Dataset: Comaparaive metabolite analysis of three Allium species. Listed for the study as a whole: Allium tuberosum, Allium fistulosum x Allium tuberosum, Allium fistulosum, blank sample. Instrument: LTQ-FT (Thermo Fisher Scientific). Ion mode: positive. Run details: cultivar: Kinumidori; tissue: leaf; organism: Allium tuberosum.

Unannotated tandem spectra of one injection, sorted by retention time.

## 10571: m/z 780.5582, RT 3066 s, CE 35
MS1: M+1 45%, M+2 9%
strong (>30%): 500.280 502.457 720.204 721.378
medium (5-30%): 265.162 319.213 337.207 341.212 374.162 425.288 518.427 529.317 596.114 596.737 597.765 617.662 697.590 738.271

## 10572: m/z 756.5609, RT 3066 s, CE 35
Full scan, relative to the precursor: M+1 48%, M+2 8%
strong (>30%): 478.372 496.360 500.327 535.116 555.767 616.662
medium (5-30%): 305.980 441.240 503.222 517.946 531.763 538.238 575.714 644.164 700.435 731.284 731.961 738.699

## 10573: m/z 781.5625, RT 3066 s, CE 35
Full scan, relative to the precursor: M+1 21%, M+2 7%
strong (>30%): 500.284 721.400
medium (5-30%): 303.108 321.043 399.263 425.678 477.455 502.485 518.448 520.515 561.159 564.944 570.776 597.337 611.885 633.980 717.655 764.359

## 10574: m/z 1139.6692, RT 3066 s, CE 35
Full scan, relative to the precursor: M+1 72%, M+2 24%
strong (>30%): 1081.589 1121.627
medium (5-30%): 1082.650
weak (<5%): 1010.589 1053.753 1111.580 1122.657

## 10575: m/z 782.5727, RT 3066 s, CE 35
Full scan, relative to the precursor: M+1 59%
strong (>30%): 502.337 503.347 518.334 520.477 526.635 548.413 721.799 723.316 764.522
medium (5-30%): 337.333 403.741 501.075 519.537 522.582 558.579 612.787 641.525 669.684

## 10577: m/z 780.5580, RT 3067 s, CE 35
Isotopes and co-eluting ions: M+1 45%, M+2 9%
strong (>30%): 502.251 505.073 518.267 720.311
medium (5-30%): 283.075 448.701 478.223 500.373 520.554 539.309 562.385 572.418 575.331 595.767 597.476 719.447 721.608 757.656

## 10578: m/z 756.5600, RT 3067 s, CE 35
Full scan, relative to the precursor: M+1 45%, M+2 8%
strong (>30%): 334.165 478.397 497.407 500.361 502.412 710.841 731.204 732.241 738.491
medium (5-30%): 317.353 378.369 458.229 496.321 507.478 511.298 541.462 642.560 643.429

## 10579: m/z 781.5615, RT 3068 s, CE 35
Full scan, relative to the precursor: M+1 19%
strong (>30%): 500.422 502.289 518.301 520.257 597.516 721.509
medium (5-30%): 404.172 425.128 446.188 447.477 503.490 521.147 543.027 593.103 598.594 620.057 667.574 763.185

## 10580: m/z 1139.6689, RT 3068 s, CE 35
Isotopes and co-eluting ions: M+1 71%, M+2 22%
strong (>30%): 1081.605 1121.640
medium (5-30%): 1082.709
weak (<5%): 1010.497 1053.635 1111.700 1122.692

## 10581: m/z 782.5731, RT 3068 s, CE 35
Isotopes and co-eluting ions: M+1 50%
strong (>30%): 374.268 500.471 501.885 520.325 521.528 691.632
medium (5-30%): 282.982 301.045 447.837 469.403 503.386 518.273 558.417 598.391 682.612 721.770 738.288 747.601

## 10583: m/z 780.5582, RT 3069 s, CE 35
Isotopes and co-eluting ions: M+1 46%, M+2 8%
strong (>30%): 445.985 500.367 502.375 518.441 538.477 543.650 720.420 721.349 744.637
medium (5-30%): 220.993 281.082 283.189 342.823 343.998 441.683 449.255 596.765 719.407

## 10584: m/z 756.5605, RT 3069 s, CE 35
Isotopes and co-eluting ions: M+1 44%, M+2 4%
strong (>30%): 478.398 496.436 500.323 643.196 731.534
medium (5-30%): 261.137 352.211 379.252 421.488 441.333 502.497 511.070 517.701 519.449 684.197 715.209 724.849 737.313

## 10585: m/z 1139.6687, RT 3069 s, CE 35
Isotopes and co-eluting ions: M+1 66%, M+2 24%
strong (>30%): 1081.622 1121.621
medium (5-30%): 1082.608
weak (<5%): 1010.542 1053.546 1111.672 1122.714

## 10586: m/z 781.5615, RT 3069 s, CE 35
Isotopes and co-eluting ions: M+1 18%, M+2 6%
strong (>30%): 500.596 502.430 518.451 520.292 597.593 763.156
medium (5-30%): 249.229 441.354 503.243 519.326 572.392 575.665 583.247 636.822 662.235 721.432 722.594 734.973

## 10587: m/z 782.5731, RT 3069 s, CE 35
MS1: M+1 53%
strong (>30%): 500.315 501.470 502.553 520.340 658.103 760.215
medium (5-30%): 503.589 519.269 521.567 598.552 599.855 635.891 669.578 722.567 723.769 737.749 743.105 764.615

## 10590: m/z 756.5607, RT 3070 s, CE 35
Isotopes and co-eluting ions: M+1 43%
strong (>30%): 500.317
medium (5-30%): 270.330 374.864 389.234 395.045 419.385 478.390 496.274 530.323 611.330 619.560 650.131 656.522 695.279 723.223 723.939 732.346
weak (<5%): 502.753

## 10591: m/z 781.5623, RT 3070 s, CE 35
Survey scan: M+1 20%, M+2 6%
strong (>30%): 500.405 502.490
medium (5-30%): 302.090 464.398 488.065 501.497 503.374 518.404 520.126 540.290 553.369 557.816 571.446 597.525 721.310 744.937 745.905 758.007

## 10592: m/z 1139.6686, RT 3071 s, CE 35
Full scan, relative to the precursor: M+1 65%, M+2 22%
strong (>30%): 1081.592 1121.599
medium (5-30%): 1010.524 1082.634
weak (<5%): 1053.640 1111.609 1122.626

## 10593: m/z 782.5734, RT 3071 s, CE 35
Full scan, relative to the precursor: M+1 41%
strong (>30%): 501.450 502.525 764.458
medium (5-30%): 319.010 339.160 500.541 507.212 508.759 520.606 529.467 554.412 570.510 599.400 601.445 659.678 666.215 728.899 730.479

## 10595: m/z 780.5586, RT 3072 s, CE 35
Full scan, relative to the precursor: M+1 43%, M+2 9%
strong (>30%): 500.375 502.137 505.532 518.338 520.327 597.556 720.266 721.427 761.568
medium (5-30%): 297.201 319.261 327.322 371.801 502.863 596.389 652.385 728.612 763.421

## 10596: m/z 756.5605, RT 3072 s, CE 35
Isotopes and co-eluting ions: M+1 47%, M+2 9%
strong (>30%): 478.222 496.408 500.469 731.337 738.689
medium (5-30%): 235.275 379.245 479.996 501.344 502.395 503.427 519.322 538.321 545.543 563.442 697.699 724.711 737.517

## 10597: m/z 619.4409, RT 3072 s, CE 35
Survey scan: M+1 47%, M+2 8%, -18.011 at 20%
strong (>30%): 352.421 526.388 527.499 600.447 601.530
medium (5-30%): 197.194 221.116 311.309 366.251 378.229 391.336 407.274 437.292 525.399 559.382 561.103 583.526 587.160

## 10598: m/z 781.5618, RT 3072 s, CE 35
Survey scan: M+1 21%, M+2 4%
strong (>30%): 500.396 520.259
medium (5-30%): 484.387 501.224 502.527 505.799 518.376 519.306 521.210 597.399 721.553 722.678 745.233
weak (<5%): 319.247 320.919 598.125 763.759 764.588

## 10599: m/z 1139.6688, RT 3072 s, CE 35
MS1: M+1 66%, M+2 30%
strong (>30%): 1081.605 1121.625
medium (5-30%): 1082.735
weak (<5%): 1010.522 1053.647 1111.641 1122.749

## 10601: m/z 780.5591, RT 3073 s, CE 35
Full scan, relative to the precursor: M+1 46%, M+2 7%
strong (>30%): 374.120 500.214 502.406 518.325 596.627 597.386 719.985 721.159 744.970
medium (5-30%): 283.305 284.171 343.116 394.461 425.476 520.210 571.859 579.290 595.234

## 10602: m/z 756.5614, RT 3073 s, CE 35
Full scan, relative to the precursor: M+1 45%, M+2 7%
strong (>30%): 478.247 496.532 500.452
medium (5-30%): 400.730 419.367 476.274 502.485 530.524 615.577 639.489 643.350 644.712 694.484 696.640 729.834 731.506 737.778 738.526

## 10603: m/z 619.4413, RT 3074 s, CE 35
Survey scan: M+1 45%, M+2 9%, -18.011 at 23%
strong (>30%): 526.359 527.295 600.477 601.477
medium (5-30%): 181.195 221.254 225.125 352.331 353.416 366.154 392.151 437.294 525.718 539.375 559.316 583.447 587.392 602.718

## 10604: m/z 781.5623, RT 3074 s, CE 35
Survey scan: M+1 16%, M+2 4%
strong (>30%): 500.401 502.570 520.387 721.337
medium (5-30%): 343.887 475.138 501.555 503.315 518.335 597.214 598.144 640.598 679.282 716.247 724.819 745.589 761.608 763.466

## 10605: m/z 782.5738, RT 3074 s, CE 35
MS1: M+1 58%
strong (>30%): 404.084 501.594 502.352 518.358 520.531 599.134
medium (5-30%): 343.334 375.802 399.347 519.439 545.230 560.257 699.315 721.750 722.624 739.259 763.660 764.544

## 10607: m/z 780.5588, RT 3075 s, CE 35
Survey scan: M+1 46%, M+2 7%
strong (>30%): 500.418 502.422 720.301 744.589
medium (5-30%): 282.127 300.957 375.279 433.174 483.295 499.706 518.482 520.628 559.040 597.436 650.103 659.463 708.576 721.494

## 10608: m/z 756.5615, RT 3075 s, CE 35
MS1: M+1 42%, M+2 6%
strong (>30%): 478.441 496.291 500.216 553.671 732.430
medium (5-30%): 261.235 325.163 409.492 441.422 473.410 501.320 545.608 596.312 644.384 668.635 720.874 723.189 728.535

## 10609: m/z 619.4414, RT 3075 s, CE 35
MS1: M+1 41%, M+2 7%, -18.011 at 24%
strong (>30%): 526.391 600.392 601.495
medium (5-30%): 207.105 221.151 222.140 225.134 247.188 300.283 352.334 365.281 392.451 472.300 525.429 527.349 538.407 582.289 583.436

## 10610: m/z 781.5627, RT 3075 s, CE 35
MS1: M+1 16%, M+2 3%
strong (>30%): 500.526 501.994 502.606 518.210 520.130 597.462 721.102 721.893
medium (5-30%): 318.348 344.153 430.081 439.848 496.988 540.345 576.363 698.542 722.644 762.992

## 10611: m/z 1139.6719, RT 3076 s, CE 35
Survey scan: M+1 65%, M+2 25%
strong (>30%): 1081.611 1121.620
medium (5-30%): 1082.573
weak (<5%): 1010.592 1053.627 1111.749

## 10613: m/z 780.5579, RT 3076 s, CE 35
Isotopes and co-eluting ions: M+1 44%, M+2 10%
strong (>30%): 500.312 502.539 518.525 520.375 596.362 720.316 721.460
medium (5-30%): 283.231 359.086 373.031 425.436 463.237 482.747 540.386 595.602 710.105 733.590 744.599

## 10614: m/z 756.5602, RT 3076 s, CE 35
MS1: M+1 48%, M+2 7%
strong (>30%): 478.511 496.406 500.292
medium (5-30%): 269.197 374.654 395.120 414.366 502.762 540.298 548.202 573.404 585.023 597.186 643.533 644.381 738.003 738.761
weak (<5%): 726.816

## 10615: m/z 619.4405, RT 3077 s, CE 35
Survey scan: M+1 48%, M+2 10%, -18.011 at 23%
strong (>30%): 352.175 526.366 527.360 600.406 601.540
medium (5-30%): 221.166 233.053 233.971 353.216 363.444 393.220 437.350 525.325 559.073 561.470 582.373 583.445 587.134

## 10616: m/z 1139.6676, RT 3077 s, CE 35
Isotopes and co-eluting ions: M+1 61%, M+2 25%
strong (>30%): 1081.600 1121.616
medium (5-30%): 1082.605
weak (<5%): 1010.585 1053.570 1111.619 1122.737

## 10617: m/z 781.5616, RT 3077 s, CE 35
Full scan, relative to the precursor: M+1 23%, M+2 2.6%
strong (>30%): 500.332 501.601 502.477 520.342 597.430 722.532
medium (5-30%): 281.300 373.087 443.133 498.594 519.434 521.198 558.889 565.421 626.352 716.695 721.385 727.652

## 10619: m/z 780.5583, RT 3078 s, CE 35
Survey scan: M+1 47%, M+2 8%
strong (>30%): 500.342 502.285 721.335
medium (5-30%): 249.016 282.263 375.101 397.866 431.048 447.143 448.071 459.391 470.498 504.738 507.163 518.480 520.312 596.501 720.367

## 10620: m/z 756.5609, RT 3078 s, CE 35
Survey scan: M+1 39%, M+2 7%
strong (>30%): 478.264 496.451 500.108 731.514
medium (5-30%): 403.220 433.001 440.035 441.235 469.242 504.270 573.288 607.657 644.419 676.552 710.604 732.273 736.717 737.411

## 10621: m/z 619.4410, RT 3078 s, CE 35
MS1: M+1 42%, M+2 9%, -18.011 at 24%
strong (>30%): 437.367 526.433 600.367 601.336
medium (5-30%): 207.233 221.123 347.040 352.381 375.246 407.256 438.310 502.485 525.199 527.574 559.294 560.402 582.536 587.334

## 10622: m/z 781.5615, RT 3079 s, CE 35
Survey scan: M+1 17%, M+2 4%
strong (>30%): 500.370 501.467 502.401 520.577 721.285
medium (5-30%): 289.052 337.093 470.807 503.340 518.330 559.339 597.545 598.655 617.084 698.073 722.359 733.244 762.936

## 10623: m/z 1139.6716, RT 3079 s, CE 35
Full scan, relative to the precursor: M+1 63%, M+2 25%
strong (>30%): 1081.621 1121.639
medium (5-30%): 1082.721
weak (<5%): 1010.483 1053.569 1111.627

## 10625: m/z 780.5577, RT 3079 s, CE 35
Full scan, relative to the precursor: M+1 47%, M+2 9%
strong (>30%): 500.422 502.454 520.344 720.469 721.406
medium (5-30%): 404.162 446.026 478.365 486.806 518.047 596.391 597.698 697.716 719.399 743.791 761.922
weak (<5%): 577.136 668.167

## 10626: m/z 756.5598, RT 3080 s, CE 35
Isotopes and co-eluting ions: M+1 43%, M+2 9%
strong (>30%): 478.362 496.359 500.448 518.002 634.292 681.288 701.759
medium (5-30%): 501.982 573.611 597.626 698.754 712.097 725.195 738.447

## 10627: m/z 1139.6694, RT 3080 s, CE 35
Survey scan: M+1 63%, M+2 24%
strong (>30%): 1081.647 1121.620
medium (5-30%): 1082.628
weak (<5%): 1010.524 1053.571 1111.638 1122.661

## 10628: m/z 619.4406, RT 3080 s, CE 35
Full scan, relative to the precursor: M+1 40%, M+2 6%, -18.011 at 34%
strong (>30%): 352.351 437.254 525.358 526.309 587.117 600.465 601.455
medium (5-30%): 221.143 225.285 360.312 389.373 407.459 426.689 527.477 559.274 560.441 561.389 582.504

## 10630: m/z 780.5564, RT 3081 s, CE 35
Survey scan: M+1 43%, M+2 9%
strong (>30%): 500.451 502.439 520.271 720.311 721.439
medium (5-30%): 457.410 467.159 518.434 596.574 597.400 647.972 674.673 697.513 728.342 762.197 763.464
weak (<5%): 270.200 585.294

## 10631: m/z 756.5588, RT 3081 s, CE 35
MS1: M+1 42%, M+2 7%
strong (>30%): 414.431 496.194 500.496 548.833 739.232
medium (5-30%): 372.854 395.171 478.420 486.416 499.367 549.669 576.157 610.432 628.364 676.508 725.212 732.497 738.167

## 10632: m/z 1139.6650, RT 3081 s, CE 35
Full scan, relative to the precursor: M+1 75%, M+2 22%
strong (>30%): 1081.640 1121.610
medium (5-30%): 1082.700
weak (<5%): 1010.515 1053.549 1111.732 1122.613

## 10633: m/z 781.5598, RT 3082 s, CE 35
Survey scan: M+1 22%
strong (>30%): 500.408 502.337 721.057
medium (5-30%): 256.320 379.453 425.523 442.504 485.046 503.369 518.134 520.343 560.196 597.551 598.672 633.477 721.788 763.138 764.878

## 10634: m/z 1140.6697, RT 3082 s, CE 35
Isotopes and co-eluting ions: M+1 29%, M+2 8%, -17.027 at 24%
strong (>30%): 1081.582 1082.614 1121.686 1122.650
weak (<5%): 1010.526 1011.646 1053.580 1054.674 1083.679 1111.643 1112.592 1123.646

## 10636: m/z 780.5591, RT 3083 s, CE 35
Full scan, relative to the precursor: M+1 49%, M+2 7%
strong (>30%): 500.402 502.298 720.600
medium (5-30%): 251.166 282.155 358.194 376.400 408.833 432.926 501.354 507.281 520.307 574.714 596.516 719.639 721.417 761.429 763.188

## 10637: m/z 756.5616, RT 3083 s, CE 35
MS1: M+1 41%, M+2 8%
strong (>30%): 478.447 482.186 496.395 500.416 740.675
medium (5-30%): 363.378 446.421 501.542 515.408 544.331 573.624 583.582 636.730 653.424 709.294 720.919 737.788 743.056

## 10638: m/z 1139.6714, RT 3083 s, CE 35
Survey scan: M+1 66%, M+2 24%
strong (>30%): 1081.611 1121.627
medium (5-30%): 1082.665
weak (<5%): 1010.581 1053.684 1111.574 1122.698

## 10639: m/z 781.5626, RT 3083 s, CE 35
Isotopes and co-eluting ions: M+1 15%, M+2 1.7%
strong (>30%): 500.120 501.587 502.478 506.167 518.411 520.326 597.637 721.526 722.247 759.300 763.563 765.435 766.420
medium (5-30%): 449.309 503.559 519.038 598.663 734.904

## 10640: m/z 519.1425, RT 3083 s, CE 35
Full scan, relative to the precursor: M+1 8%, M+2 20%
strong (>30%): 281.064 502.941
weak (<5%): 221.154 298.284 298.948 341.123 415.067

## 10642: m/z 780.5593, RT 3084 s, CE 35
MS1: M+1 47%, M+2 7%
strong (>30%): 500.392 502.326 520.505 596.321 720.262 721.536 744.479
medium (5-30%): 269.246 299.020 309.889 317.139 358.202 418.236 467.399 501.407 518.249 618.700 697.442

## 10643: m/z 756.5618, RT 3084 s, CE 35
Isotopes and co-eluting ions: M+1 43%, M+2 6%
strong (>30%): 496.449 500.426 553.906
medium (5-30%): 428.050 477.822 478.581 518.418 545.398 573.702 600.160 606.609 643.817 644.666 650.117 706.298 729.148 738.525
weak (<5%): 492.524
